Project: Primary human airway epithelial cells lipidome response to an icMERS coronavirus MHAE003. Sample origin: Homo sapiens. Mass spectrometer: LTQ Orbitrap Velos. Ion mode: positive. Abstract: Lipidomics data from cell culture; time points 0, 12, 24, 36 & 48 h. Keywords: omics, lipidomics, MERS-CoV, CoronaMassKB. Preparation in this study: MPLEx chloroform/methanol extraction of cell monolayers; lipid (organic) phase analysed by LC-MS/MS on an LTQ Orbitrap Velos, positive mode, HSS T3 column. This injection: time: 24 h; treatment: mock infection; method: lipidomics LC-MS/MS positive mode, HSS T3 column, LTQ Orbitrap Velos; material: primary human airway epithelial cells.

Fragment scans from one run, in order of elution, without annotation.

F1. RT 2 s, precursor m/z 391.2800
149.060: 92
150.033: 4
167.134: 17
279.178: 100
279.882: 8
293.328: 3
346.380: 4
373.377: 22

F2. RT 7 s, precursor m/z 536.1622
149.045: 53
167.055: 21
221.084: 10
223.063: 9
225.043: 5
239.095: 7
281.051: 50
299.062: 100
341.017: 6
344.976: 29
359.029: 16
415.036: 29

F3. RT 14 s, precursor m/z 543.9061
177.201: 9
279.286: 9
293.216: 10
314.356: 10
320.359: 9
365.358: 13
369.414: 10
426.316: 16
428.815: 10
445.397: 29
446.310: 7
447.442: 10
453.427: 23
454.963: 8
456.479: 11
457.518: 9
462.211: 10
463.461: 55
465.470: 14
480.686: 41
481.475: 39
482.253: 10
483.517: 27
484.391: 14
486.011: 10
491.556: 8
496.757: 8
499.217: 90
500.217: 17
506.188: 14
509.614: 16
511.271: 8
522.536: 13
525.530: 60
526.390: 100
527.255: 45

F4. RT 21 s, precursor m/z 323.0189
98.984: 3
109.101: 4
123.117: 3
130.857: 1
130.866: 2
137.095: 3
151.890: 2
153.088: 2
181.867: 2
262.898: 2
263.140: 2
280.911: 2
295.024: 5
304.026: 5
304.196: 2
323.019: 100

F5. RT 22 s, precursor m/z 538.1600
149.045: 72
150.044: 9
151.042: 16
167.055: 28
168.054: 4
169.052: 9
221.084: 13
222.084: 3
223.064: 12
224.065: 3
225.046: 5
239.093: 6
241.094: 3
281.051: 46
282.052: 19
283.048: 47
299.062: 86
300.062: 37
301.059: 100
341.017: 3
343.014: 9
344.975: 10
345.978: 9
346.974: 27
359.028: 10
360.029: 6
361.025: 21
415.035: 9
416.035: 9
417.035: 77
505.104: 6

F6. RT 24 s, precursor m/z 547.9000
153.108: 11
167.112: 12
208.054: 12
237.299: 24
247.250: 13
283.217: 21
299.239: 19
313.381: 16
355.034: 17
363.368: 12
374.105: 14
387.367: 11
395.244: 11
402.233: 11
407.486: 13
415.374: 13
418.456: 20
425.126: 19
427.496: 15
443.449: 16
449.477: 11
450.281: 25
460.548: 17
467.406: 54
468.045: 17
471.388: 11
484.811: 58
485.583: 66
488.093: 23
489.285: 17
492.570: 18
501.548: 16
502.653: 51
503.503: 52
530.500: 100
531.592: 39

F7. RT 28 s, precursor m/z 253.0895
59.087: 21
63.017: 3
151.150: 12
154.108: 10
167.009: 5
180.167: 80
181.089: 100
182.042: 10
206.035: 3
212.246: 5
222.003: 3
237.126: 12

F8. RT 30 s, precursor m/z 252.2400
113.125: 8
138.147: 85
153.188: 100
192.241: 3
193.164: 6
195.210: 34
196.015: 4
206.159: 5
209.159: 5
211.011: 5
235.299: 13
236.083: 4

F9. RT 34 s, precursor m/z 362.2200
127.145: 13
155.152: 13
163.191: 6
170.988: 7
173.099: 9
181.077: 7
199.144: 12
212.166: 9
220.847: 6
227.169: 5
255.246: 6
258.314: 8
259.288: 5
263.252: 15
264.307: 11
267.253: 12
277.088: 16
281.301: 14
282.277: 7
288.305: 8
295.359: 7
299.238: 91
300.181: 7
302.132: 51
303.068: 20
307.017: 8
316.178: 10
317.228: 85
318.134: 24
319.101: 27
320.969: 24
325.023: 7
327.135: 33
328.280: 5
344.188: 84
345.216: 100

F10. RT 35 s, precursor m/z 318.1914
97.081: 18
99.132: 11
199.159: 4
201.253: 5
205.242: 3
217.157: 5
258.062: 28
258.984: 4
275.092: 5
277.063: 7
286.323: 7
290.248: 7
300.281: 39
301.302: 100
316.279: 5

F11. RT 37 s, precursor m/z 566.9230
123.111: 5
155.064: 7
223.101: 5
351.200: 10
365.041: 8
397.307: 7
407.448: 5
408.304: 5
427.341: 8
431.366: 6
469.250: 24
477.213: 14
482.138: 5
485.471: 9
490.596: 7
504.209: 23
506.404: 22
507.195: 47
508.952: 13
511.590: 7
515.387: 6
517.950: 8
521.072: 11
522.179: 15
523.507: 22
524.316: 8
525.431: 15
526.048: 28
531.393: 21
536.668: 10
539.128: 5
543.968: 7
545.381: 8
549.096: 100
550.268: 29
551.190: 10

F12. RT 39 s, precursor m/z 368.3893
159.099: 9
208.186: 4
226.151: 5
236.260: 9
242.019: 7
253.319: 4
268.196: 7
271.071: 9
281.292: 12
281.971: 8
288.147: 4
291.212: 12
307.332: 7
309.038: 60
319.797: 6
323.211: 6
325.224: 8
326.068: 9
327.403: 37
338.267: 6
350.406: 100
351.327: 44
359.032: 11

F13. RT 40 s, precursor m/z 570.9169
287.356: 9
309.385: 10
331.173: 6
353.216: 5
373.344: 7
382.463: 7
395.221: 20
420.516: 7
430.381: 8
431.278: 11
439.484: 8
463.414: 7
465.131: 25
471.660: 5
472.473: 8
473.311: 30
481.251: 7
487.163: 7
489.667: 7
507.698: 6
509.031: 15
511.256: 36
512.201: 8
515.846: 9
517.524: 6
525.679: 10
526.338: 7
527.222: 28
530.157: 38
536.562: 7
540.285: 10
552.536: 44
553.306: 100
554.356: 34
562.208: 38
562.973: 11

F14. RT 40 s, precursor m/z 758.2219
149.045: 55
167.056: 18
184.073: 11
210.873: 4
221.084: 35
221.951: 4
225.043: 25
239.094: 24
281.051: 50
285.008: 11
299.062: 100
307.790: 4
341.018: 38
344.976: 23
355.069: 40
359.028: 79
415.036: 46
416.991: 4
429.089: 19
452.927: 4
733.391: 4

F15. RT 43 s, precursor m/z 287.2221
103.097: 4
155.123: 6
157.140: 7
161.917: 7
165.196: 6
175.857: 8
177.114: 26
178.139: 3
185.240: 70
186.099: 5
195.246: 5
199.250: 7
206.251: 7
216.163: 4
217.193: 5
223.062: 8
225.104: 9
227.126: 52
228.143: 13
229.216: 5
241.268: 25
242.261: 9
243.217: 13
244.128: 12
246.099: 9
255.256: 19
259.318: 9
269.201: 100
270.230: 34

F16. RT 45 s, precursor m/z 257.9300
113.058: 11
201.186: 9
257.933: 100

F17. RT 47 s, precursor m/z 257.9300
85.118: 4
93.100: 4
141.186: 6
173.139: 4
178.114: 9
184.104: 20
187.230: 7
197.114: 25
198.141: 27
200.021: 4
213.199: 33
214.162: 21
214.976: 7
217.153: 9
223.026: 7
230.253: 7
241.221: 100
241.967: 12

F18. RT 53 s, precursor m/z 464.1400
324.087: 3
361.230: 3
376.396: 3
383.280: 3
401.307: 5
404.098: 4
405.332: 5
418.950: 7
419.655: 14
421.086: 3
446.378: 19
447.294: 100
453.551: 4

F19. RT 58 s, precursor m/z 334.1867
99.131: 13
139.096: 6
149.102: 8
171.208: 17
181.150: 6
187.152: 6
211.232: 15
216.184: 13
231.209: 7
244.208: 6
249.030: 10
250.276: 27
251.247: 6
253.229: 6
257.307: 12
270.313: 6
271.227: 23
272.106: 13
274.276: 9
275.051: 23
276.189: 7
285.060: 24
288.217: 14
289.259: 90
290.236: 52
293.069: 41
293.850: 13
298.120: 15
304.179: 8
306.202: 25
315.237: 8
316.175: 99
317.229: 100
325.378: 13

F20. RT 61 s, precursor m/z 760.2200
184.205: 5
221.194: 7
250.091: 4
266.959: 5
281.213: 48
282.155: 33
283.159: 38
342.212: 4
343.179: 16
355.247: 25
357.400: 4
363.799: 3
371.193: 6
397.398: 6
415.274: 4
417.178: 9
429.310: 24
430.383: 26
431.324: 49
503.401: 25
504.351: 21
505.348: 100
521.296: 3
571.652: 4
575.674: 14
606.591: 6
670.385: 7
690.521: 6
693.415: 3
697.264: 5
698.159: 3
714.690: 6
716.206: 8
737.714: 8
742.261: 14
743.220: 13

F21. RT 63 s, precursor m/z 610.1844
149.045: 15
167.055: 6
221.084: 26
239.095: 15
281.051: 12
285.010: 30
299.062: 21
344.976: 4
355.070: 100
400.985: 9
415.036: 9
418.995: 8

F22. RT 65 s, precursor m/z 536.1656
149.045: 46
167.055: 18
221.084: 10
223.064: 11
239.095: 6
281.051: 53
299.062: 100
326.966: 3
341.018: 7
344.976: 20
359.029: 15
415.036: 43
503.108: 3

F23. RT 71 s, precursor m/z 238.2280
138.157: 32
166.215: 100
178.004: 5
179.009: 5
197.143: 30
198.177: 6
221.267: 8

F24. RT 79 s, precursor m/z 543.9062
127.168: 5
315.306: 13
337.268: 9
351.357: 10
365.361: 11
381.467: 8
382.185: 6
385.334: 8
386.325: 6
392.989: 13
407.394: 14
411.109: 7
412.281: 10
424.435: 7
429.204: 6
435.475: 14
436.288: 6
446.178: 17
459.160: 5
463.195: 9
481.294: 37
483.341: 11
484.259: 27
485.061: 9
486.580: 7
487.536: 21
499.045: 19
500.332: 32
501.284: 8
509.729: 9
513.003: 8
525.783: 51
526.519: 100
527.367: 53
528.144: 6
534.950: 20

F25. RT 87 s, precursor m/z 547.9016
179.182: 8
221.244: 9
244.148: 7
251.307: 9
327.300: 7
333.308: 10
358.374: 10
363.265: 9
394.277: 7
427.449: 14
449.265: 15
453.545: 7
459.159: 7
463.213: 10
465.838: 11
471.657: 19
472.865: 7
477.810: 8
484.491: 15
485.548: 16
486.293: 7
487.871: 87
490.342: 10
502.306: 32
503.059: 16
504.120: 9
505.404: 10
506.372: 13
508.284: 11
512.296: 18
513.487: 12
518.121: 12
521.176: 7
528.327: 9
529.804: 100
531.222: 19

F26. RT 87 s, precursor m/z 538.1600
149.045: 97
150.044: 13
151.042: 24
167.056: 33
168.055: 5
169.052: 9
221.084: 8
223.068: 5
225.045: 11
227.040: 4
239.095: 8
241.090: 4
281.052: 52
282.052: 24
283.049: 47
299.062: 87
300.063: 37
301.059: 100
328.968: 3
341.016: 5
343.018: 3
344.976: 18
345.976: 14
346.974: 45
359.031: 7
361.026: 17
415.031: 3
416.037: 6
417.035: 33

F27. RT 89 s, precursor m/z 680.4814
290.105: 15
301.026: 21
377.081: 11
415.408: 8
429.111: 10
464.428: 8
495.534: 21
528.626: 10
529.413: 8
539.409: 9
548.329: 14
549.309: 13
550.565: 7
565.088: 9
567.591: 18
578.152: 8
579.020: 26
582.275: 19
583.144: 9
593.180: 35
595.463: 8
599.442: 19
608.072: 11
618.085: 18
620.442: 10
622.611: 19
624.588: 27
634.844: 7
636.234: 14
649.732: 32
651.521: 11
654.722: 9
658.078: 8
662.366: 100
663.201: 38
663.910: 12

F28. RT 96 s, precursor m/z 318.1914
121.078: 11
127.133: 14
149.182: 17
157.170: 19
169.095: 36
189.116: 31
233.229: 11
245.162: 17
246.273: 8
257.311: 4
258.969: 20
272.210: 8
273.273: 5
275.302: 15
277.072: 8
283.294: 10
300.268: 45
301.285: 100

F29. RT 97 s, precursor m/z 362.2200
110.088: 6
111.105: 6
181.089: 3
193.166: 3
231.995: 36
264.229: 5
265.726: 5
270.956: 13
273.340: 4
283.750: 24
285.277: 14
287.312: 4
288.358: 6
288.990: 4
299.281: 28
300.035: 8
302.134: 8
303.058: 19
305.258: 6
317.312: 45
318.137: 24
319.068: 7
320.956: 19
327.291: 22
337.221: 7
341.341: 13
344.269: 42
345.330: 100

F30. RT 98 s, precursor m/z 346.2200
113.081: 11
124.010: 6
135.153: 5
153.013: 7
167.219: 3
170.206: 9
183.237: 3
201.187: 3
204.258: 4
207.074: 5
229.150: 5
239.194: 3
244.025: 4
247.190: 10
260.148: 6
261.074: 15
265.281: 29
272.120: 5
275.275: 9
277.054: 10
283.322: 64
286.111: 23
287.204: 5
288.334: 6
291.056: 13
296.957: 14
300.314: 20
301.350: 100
303.354: 13
304.104: 6
305.117: 19
306.228: 4
310.229: 23
315.345: 4
328.194: 74
329.275: 74

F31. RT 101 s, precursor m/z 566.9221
143.117: 9
263.281: 8
291.336: 7
345.160: 8
347.324: 7
436.388: 10
441.247: 7
469.463: 17
479.339: 10
485.375: 18
492.966: 15
494.354: 18
500.202: 7
502.343: 17
503.303: 10
504.351: 15
505.258: 23
507.221: 61
509.117: 14
511.528: 9
513.463: 8
521.053: 25
522.146: 12
523.492: 23
525.122: 26
526.110: 67
527.839: 10
530.663: 10
533.058: 7
537.296: 9
543.964: 11
548.512: 47
549.351: 100
550.406: 13
552.831: 12
558.120: 13

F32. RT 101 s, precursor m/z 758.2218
149.045: 58
162.067: 4
167.055: 22
221.085: 32
225.043: 32
239.095: 25
254.314: 4
281.051: 55
285.009: 14
299.062: 100
322.987: 3
341.017: 23
344.977: 21
355.070: 34
359.029: 72
371.111: 4
379.245: 4
415.036: 50
423.650: 3
429.089: 15
579.925: 4
608.709: 3
609.866: 3
654.138: 3

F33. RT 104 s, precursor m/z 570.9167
151.959: 18
201.213: 9
227.848: 13
243.210: 9
331.149: 15
368.208: 19
392.217: 9
421.301: 12
428.379: 17
441.381: 16
468.373: 34
473.100: 57
474.057: 13
483.255: 44
484.843: 44
489.521: 26
493.226: 23
506.186: 29
507.486: 12
508.130: 14
509.225: 21
511.090: 28
513.191: 32
515.376: 11
525.241: 33
526.377: 59
528.505: 12
530.102: 41
535.890: 14
540.078: 21
548.312: 25
550.487: 26
552.822: 100
553.552: 81
554.337: 82
562.143: 12

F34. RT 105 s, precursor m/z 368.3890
138.153: 28
148.140: 4
152.170: 7
167.157: 3
188.060: 7
214.164: 10
262.051: 5
265.239: 22
270.195: 4
279.029: 9
281.260: 9
282.173: 13
283.254: 16
294.369: 5
295.271: 7
296.340: 11
302.346: 3
307.166: 4
308.107: 22
309.081: 16
312.364: 5
323.180: 18
324.376: 9
327.252: 33
328.012: 9
333.052: 6
341.322: 4
342.694: 6
350.288: 93
351.376: 100

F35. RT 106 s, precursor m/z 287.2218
177.189: 13
225.257: 5
227.263: 30
245.225: 100
245.987: 20
270.230: 5
273.327: 4
287.225: 5

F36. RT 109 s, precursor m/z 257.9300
116.908: 8
117.013: 7
140.068: 9
143.963: 7
149.947: 7
223.132: 11
257.932: 100

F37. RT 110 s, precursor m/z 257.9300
174.225: 16
194.055: 4
197.112: 23
198.155: 23
212.233: 5
217.125: 31
230.266: 13
241.279: 100
242.038: 31

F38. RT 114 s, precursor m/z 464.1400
125.142: 3
383.158: 4
395.467: 3
401.328: 5
404.370: 6
405.440: 3
419.176: 19
423.040: 3
447.262: 100
448.194: 5

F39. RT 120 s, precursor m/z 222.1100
109.993: 8
123.142: 6
137.166: 9
152.143: 4
161.155: 8
162.035: 21
178.225: 100
181.114: 27
194.144: 24
199.190: 25
205.180: 23
213.772: 11

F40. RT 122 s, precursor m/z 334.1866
113.087: 14
149.113: 8
182.953: 6
204.247: 6
249.157: 14
250.243: 4
253.195: 6
256.950: 5
258.317: 16
270.113: 4
275.187: 29
288.358: 8
289.201: 25
290.297: 35
291.349: 7
292.205: 14
298.145: 17
299.302: 19
302.342: 8
317.322: 100
318.250: 7
318.997: 10
